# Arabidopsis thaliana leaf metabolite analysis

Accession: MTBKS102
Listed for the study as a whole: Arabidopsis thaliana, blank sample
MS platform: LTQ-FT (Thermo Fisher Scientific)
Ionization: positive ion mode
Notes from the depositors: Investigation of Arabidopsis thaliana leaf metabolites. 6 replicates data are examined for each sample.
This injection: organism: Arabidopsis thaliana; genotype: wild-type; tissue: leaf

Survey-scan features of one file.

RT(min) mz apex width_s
4.72 810.865 5.2e3 8
4.76 1121.173 1.3e4 18
4.78 819.416 1.3e4 16
4.80 810.967 8.3e3 7
4.81 1118.726 1.0e4 10
4.88 609.313 7.7e3 9
4.90 1103.651 6.0e3 9
5.07 212.852 1.9e4 5
5.09 348.785 1.3e4 5
5.12 296.813 3.3e4 9
5.12 516.708 3.1e4 7
5.12 858.520 1.9e4 6
5.12 646.675 1.7e4 6
5.12 736.603 1.7e4 5
5.13 684.630 3.3e4 7
5.13 884.543 2.4e4 4
5.13 768.593 2.0e4 7
5.13 382.773 2.0e4 8
5.13 594.703 1.9e4 9
5.13 718.618 1.5e4 7
5.15 632.659 2.4e4 9
5.15 548.698 2.4e4 7
5.15 800.582 2.2e4 7
5.15 806.550 1.9e4 5
5.16 273.137 3.2e4 10
5.16 716.621 2.1e4 9
5.16 466.735 2.0e4 10
5.16 968.506 1.5e4 4
5.18 544.730 2.6e4 5
5.18 376.807 2.3e4 5
5.18 290.849 2.3e4 9
5.18 258.858 1.3e4 7
5.19 460.768 2.3e4 6
5.19 702.624 2.1e4 4
5.21 534.701 3.2e4 4
5.21 626.693 3.1e4 5
5.28 309.998 2.1e4 10
5.36 287.162 1.8e4 3
5.37 249.206 2.6e4 6
5.45 311.995 1.3e4 19
